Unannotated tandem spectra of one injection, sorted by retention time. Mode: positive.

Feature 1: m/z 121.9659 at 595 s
{picco 121.9664: 100; picco 106.0405: 5; picco 95.0568: 4}

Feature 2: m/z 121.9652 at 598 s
{picco 121.9662: 100; picco 103.9569: 9; picco 93.0706: 3}

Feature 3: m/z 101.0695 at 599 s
{picco 101.0709: 100; picco 100.0752: 54}

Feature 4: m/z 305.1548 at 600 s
{picco 305.1589: 100; picco 303.3050: 5; picco 303.1445: 12; picco 247.1873: 5; picco 242.0315: 7; picco 239.1256: 4; picco 212.2381: 4; picco 190.0248: 6; picco 185.8924: 6; picco 177.0966: 8; picco 138.0983: 7; picco 113.0614: 7; picco 109.1001: 7; picco 107.0477: 8; picco 91.0534: 7; picco 87.9789: 5; picco 83.0858: 7; picco 80.9475: 10}

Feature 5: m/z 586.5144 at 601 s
{picco 586.5121: 100; picco 584.3953: 35; picco 584.3106: 14; picco 584.0769: 17; picco 582.3816: 18; picco 558.0252: 17; picco 538.1337: 14; picco 522.4227: 15; picco 520.0940: 16; picco 519.2734: 17; picco 503.9716: 15; picco 436.2315: 14; picco 428.1903: 14; picco 385.1815: 14; picco 385.1097: 15; picco 261.1630: 13; picco 254.0558: 14; picco 222.9708: 15; picco 142.9838: 17; picco 132.1003: 14; picco 90.9778: 15; picco 87.0440: 14}

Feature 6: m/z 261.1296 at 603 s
{picco 261.1289: 100; picco 245.1002: 5; picco 243.1230: 4; picco 219.0970: 5; picco 205.0631: 7; picco 201.1237: 8; picco 149.0597: 6; picco 133.0770: 6; picco 125.9363: 6; picco 125.0341: 5; picco 90.9767: 24}

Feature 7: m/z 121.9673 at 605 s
{picco 121.9664: 100; picco 86.0626: 4}

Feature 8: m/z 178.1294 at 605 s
{picco 161.1097: 42; picco 150.0609: 48; picco 149.0827: 48; picco 137.0952: 34; picco 133.0599: 66; picco 119.0489: 100; picco 91.0535: 90}

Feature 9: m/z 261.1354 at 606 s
{picco 240.0206: 29; picco 220.1708: 48; picco 188.1102: 52; picco 178.1113: 100; picco 176.0721: 52; picco 161.0965: 45; picco 156.9542: 72; picco 91.9794: 36; picco 90.9750: 95}

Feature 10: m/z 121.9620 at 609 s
{picco 121.9655: 100; picco 103.9546: 4; picco 95.0503: 2; picco 82.0672: 5}

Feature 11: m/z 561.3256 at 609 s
{picco 561.3295: 71; picco 559.5208: 61; picco 559.3835: 100; picco 559.1243: 4; picco 559.0232: 6; picco 532.4108: 4; picco 515.3223: 8; picco 457.2793: 4; picco 423.9411: 4; picco 325.1148: 5; picco 305.8661: 4; picco 305.3187: 5; picco 282.2793: 8; picco 264.2731: 5; picco 226.9452: 10; picco 220.1236: 4; picco 167.0106: 4; picco 162.9944: 5; picco 158.9631: 4; picco 126.0715: 4; picco 115.0593: 4; picco 80.9489: 5}

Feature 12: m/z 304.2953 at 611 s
{picco 302.3009: 100; picco 302.1556: 26; picco 261.0022: 29; picco 257.1360: 34; picco 240.2619: 22; picco 236.9962: 32; picco 213.2472: 33; picco 212.2354: 22; picco 203.0923: 36; picco 170.0322: 28; picco 170.0048: 38; picco 169.0336: 28; picco 158.9624: 39; picco 136.0885: 26; picco 91.0551: 66; picco 87.9771: 36; picco 80.0496: 42}

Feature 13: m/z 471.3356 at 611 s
{picco 471.3301: 100; picco 469.5040: 7; picco 469.4205: 14; picco 469.3199: 11; picco 468.4438: 10; picco 468.3253: 11; picco 455.3080: 7; picco 442.1962: 7; picco 408.2580: 6; picco 379.3140: 6; picco 355.2215: 6; picco 351.1253: 6; picco 338.9679: 7; picco 334.9372: 7; picco 333.0059: 7; picco 234.0186: 10; picco 225.0557: 6; picco 200.9602: 8; picco 152.0060: 6; picco 138.9103: 6; picco 90.9767: 6; picco 89.0611: 7}

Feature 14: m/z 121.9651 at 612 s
{picco 121.9664: 100; picco 98.9497: 5; picco 95.0640: 6}

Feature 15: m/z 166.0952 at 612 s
{picco 166.0977: 99; picco 148.0937: 6; picco 124.0872: 100; picco 107.0672: 6; picco 85.0591: 3; picco 84.0453: 8; picco 83.0607: 4; picco 80.9459: 4}

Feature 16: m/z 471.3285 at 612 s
{picco 471.3294: 100; picco 469.7817: 8; picco 469.4129: 7; picco 469.1969: 6; picco 469.0381: 9; picco 468.9952: 6; picco 468.5382: 9; picco 468.4347: 6; picco 468.3231: 11; picco 468.2729: 7; picco 427.0358: 6; picco 425.3391: 5; picco 348.1707: 5; picco 302.9580: 6; picco 299.1245: 10; picco 289.0136: 5; picco 272.1043: 6; picco 233.0268: 6; picco 178.9731: 6; picco 154.0972: 5; picco 104.0079: 9; picco 101.0613: 6}

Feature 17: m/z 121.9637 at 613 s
{picco 121.9662: 100; picco 79.0492: 3}

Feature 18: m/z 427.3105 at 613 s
{picco 425.3870: 21; picco 425.2081: 100; picco 424.4871: 28; picco 405.9683: 22; picco 400.9669: 16; picco 383.9532: 25; picco 327.0006: 20; picco 276.9879: 30; picco 258.0110: 24; picco 256.1173: 28; picco 252.0327: 17; picco 226.9492: 23; picco 190.9706: 23; picco 190.0468: 29; picco 175.1070: 20; picco 167.0777: 26; picco 166.0838: 17; picco 158.9680: 21; picco 147.0143: 24; picco 90.9738: 26}

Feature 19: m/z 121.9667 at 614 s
{picco 121.9657: 100; picco 103.9535: 3; picco 77.0374: 5}

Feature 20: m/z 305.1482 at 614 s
{picco 303.1494: 12; picco 261.1000: 15; picco 247.0317: 14; picco 227.2560: 26; picco 220.9578: 18; picco 213.2472: 24; picco 190.0233: 100; picco 188.0806: 17; picco 170.0275: 15; picco 168.0400: 31; picco 144.9331: 19; picco 91.0509: 23}

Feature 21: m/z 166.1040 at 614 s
{picco 149.0727: 5; picco 148.0858: 20; picco 125.0731: 6; picco 124.0856: 100; picco 123.0753: 5; picco 120.0823: 9; picco 107.0608: 4; picco 83.0602: 6; picco 80.9527: 5}

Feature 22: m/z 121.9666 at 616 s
{picco 122.0936: 6; picco 122.0751: 10; picco 121.9654: 100}

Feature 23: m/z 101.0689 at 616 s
{picco 101.1059: 2; picco 101.0709: 100; picco 100.0772: 24}

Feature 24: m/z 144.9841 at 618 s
{picco 144.9823: 32; picco 131.9617: 20; picco 123.9655: 3; picco 121.9659: 100}

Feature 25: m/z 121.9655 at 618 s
{picco 121.9666: 100; picco 108.9471: 3}

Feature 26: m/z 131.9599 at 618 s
{picco 131.9633: 11; picco 123.9626: 6; picco 121.9663: 68; picco 86.0961: 100}

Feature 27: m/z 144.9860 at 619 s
{picco 131.9612: 24; picco 121.9664: 100}

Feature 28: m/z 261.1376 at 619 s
{picco 259.1159: 62; picco 221.1284: 40; picco 203.1360: 44; picco 90.9770: 100}

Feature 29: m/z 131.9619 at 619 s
{picco 123.9655: 6; picco 121.9652: 100; picco 86.0977: 37}

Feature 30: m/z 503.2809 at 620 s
{picco 503.2862: 100; picco 501.5214: 7; picco 501.3699: 12; picco 501.3246: 22; picco 458.3031: 6; picco 457.2823: 6; picco 451.2377: 6; picco 412.2761: 6; picco 357.1034: 7; picco 334.2056: 8; picco 319.2384: 9; picco 318.0451: 5; picco 303.1325: 8; picco 233.0259: 8; picco 230.9822: 5; picco 227.9724: 6; picco 226.9467: 5; picco 210.1140: 9; picco 168.0314: 6; picco 162.0466: 6; picco 160.9644: 8; picco 90.9766: 13}

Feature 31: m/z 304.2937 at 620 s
{picco 302.3076: 44; picco 284.2946: 18; picco 258.1762: 21; picco 257.2630: 28; picco 250.1243: 18; picco 246.0498: 25; picco 214.9997: 24; picco 212.2412: 39; picco 191.0150: 18; picco 190.0220: 100; picco 170.0313: 21; picco 168.0382: 29; picco 155.9589: 25; picco 147.0106: 22; picco 99.8512: 27; picco 91.0529: 24; picco 88.0776: 39; picco 87.9752: 45}

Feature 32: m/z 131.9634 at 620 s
{picco 131.9621: 25; picco 122.9692: 7; picco 121.9654: 100; picco 86.0960: 60}

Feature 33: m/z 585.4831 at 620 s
{picco 585.4894: 91; picco 583.8923: 44; picco 583.3998: 51; picco 583.3059: 36; picco 582.8688: 93; picco 582.4755: 51; picco 582.3674: 100; picco 580.7217: 44; picco 530.3439: 44; picco 451.0047: 53; picco 401.0291: 36; picco 386.1954: 37; picco 327.2263: 36; picco 327.1043: 45; picco 323.1033: 35; picco 312.9890: 35; picco 287.1331: 40; picco 284.8121: 39; picco 282.2750: 60; picco 249.0715: 39; picco 181.0836: 40; picco 145.0254: 43}

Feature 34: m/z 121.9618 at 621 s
{picco 105.9384: 67; picco 96.0644: 100; picco 82.9380: 61}

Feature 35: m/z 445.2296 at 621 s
{picco 443.3313: 100; picco 443.1983: 10; picco 404.9741: 10; picco 400.2285: 12; picco 399.2362: 49; picco 383.0111: 11; picco 380.0124: 16; picco 376.9449: 14; picco 341.1938: 11; picco 335.1640: 11; picco 311.0110: 10; picco 298.0123: 23; picco 278.0407: 13; picco 276.9712: 11; picco 263.9821: 13; picco 257.0367: 12; picco 215.1099: 16; picco 170.0327: 11; picco 162.9983: 14; picco 152.9639: 15; picco 118.0290: 13; picco 103.0727: 13}

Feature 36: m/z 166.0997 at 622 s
{picco 149.0814: 5; picco 125.0838: 12; picco 125.0724: 13; picco 124.0875: 100; picco 84.0445: 3; picco 83.0559: 5}

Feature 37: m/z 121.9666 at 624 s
{picco 121.9657: 100; picco 107.0626: 3}

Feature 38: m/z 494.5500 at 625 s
{picco 492.5463: 60; picco 492.4813: 60; picco 492.4099: 50; picco 453.3360: 67; picco 442.7837: 42; picco 437.2253: 44; picco 427.0901: 46; picco 426.9578: 60; picco 358.0659: 44; picco 351.0042: 58; picco 268.0690: 40; picco 239.1475: 52; picco 226.9569: 75; picco 223.9527: 42; picco 199.1089: 38; picco 184.2079: 73; picco 179.1051: 40; picco 160.0324: 58; picco 159.9612: 48; picco 158.9644: 100; picco 148.0096: 54; picco 123.0438: 58}

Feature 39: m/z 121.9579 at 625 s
{picco 95.0656: 100}

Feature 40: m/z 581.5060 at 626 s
{picco 581.5035: 100; picco 579.3406: 11; picco 578.3948: 10; picco 542.9991: 7; picco 541.5110: 8; picco 537.5258: 8; picco 471.4345: 7; picco 458.4212: 10; picco 457.4199: 16; picco 456.4222: 51; picco 438.4096: 9; picco 417.2157: 9; picco 347.0069: 8; picco 329.0880: 7; picco 314.0248: 7; picco 310.8936: 10; picco 287.1917: 8; picco 274.7473: 10; picco 165.1655: 8; picco 159.1155: 8; picco 117.0992: 8; picco 82.9389: 8}

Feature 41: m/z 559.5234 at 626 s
{picco 559.5173: 100; picco 557.4296: 7; picco 557.3967: 12; picco 556.3719: 9; picco 534.3868: 8; picco 524.3323: 9; picco 516.3229: 7; picco 499.2720: 10; picco 493.0067: 7; picco 478.9910: 6; picco 394.2946: 7; picco 389.0576: 8; picco 340.9930: 8; picco 325.9986: 7; picco 295.1828: 7; picco 190.9042: 6; picco 177.1106: 7; picco 158.9639: 12; picco 155.1119: 8; picco 124.0886: 8; picco 87.0476: 19; picco 80.9468: 6}

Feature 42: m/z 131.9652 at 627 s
{picco 122.9669: 4; picco 121.9660: 100; picco 86.0970: 25}

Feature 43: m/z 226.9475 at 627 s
{picco 226.9450: 5; picco 184.2084: 13; picco 182.0595: 3; picco 181.0105: 4; picco 170.0985: 4; picco 158.9652: 31; picco 141.1074: 5; picco 107.9588: 4; picco 97.1008: 4; picco 90.9766: 100}

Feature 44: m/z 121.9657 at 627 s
{picco 121.9667: 100; picco 107.0569: 3}

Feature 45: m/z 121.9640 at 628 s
{picco 121.9664: 100; picco 98.9481: 3}

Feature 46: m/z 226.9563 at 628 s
{picco 212.9997: 4; picco 203.0081: 3; picco 184.2036: 11; picco 168.1826: 5; picco 167.1819: 3; picco 158.9669: 32; picco 92.9778: 4; picco 90.9770: 100}

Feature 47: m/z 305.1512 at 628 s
{picco 305.1556: 100; picco 303.1993: 7; picco 303.1388: 4; picco 285.1214: 5; picco 274.2594: 3; picco 212.2421: 9; picco 191.0151: 4; picco 190.0166: 8; picco 170.0345: 8; picco 169.0311: 6; picco 168.0369: 9; picco 167.1123: 6; picco 166.0577: 4; picco 159.0014: 5; picco 151.0082: 11; picco 147.0137: 6; picco 91.0542: 8; picco 87.9758: 4}

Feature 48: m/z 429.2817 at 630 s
{picco 429.2754: 31; picco 427.3044: 100; picco 427.1879: 7; picco 409.2414: 7; picco 383.0668: 9; picco 359.1612: 6; picco 358.9479: 14; picco 325.1400: 6; picco 292.9661: 6; picco 290.9644: 7; picco 226.9510: 34; picco 226.9257: 13; picco 224.1312: 8; picco 203.0304: 7; picco 196.9932: 12; picco 158.9618: 16; picco 146.9992: 9; picco 134.0158: 7; picco 90.9754: 44; picco 82.9449: 6; picco 82.0236: 10; picco 80.9462: 6}

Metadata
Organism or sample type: Homo sapiens
MS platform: maXis impact HD
Preparation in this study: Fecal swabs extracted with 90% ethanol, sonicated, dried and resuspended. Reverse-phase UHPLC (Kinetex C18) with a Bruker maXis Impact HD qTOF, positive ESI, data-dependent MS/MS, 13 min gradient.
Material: stool (fecal swab)
Method: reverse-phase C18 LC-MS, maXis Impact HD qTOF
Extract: 90% ethanol-water
Dataset: American Gut Phase 1 - Metabolomics
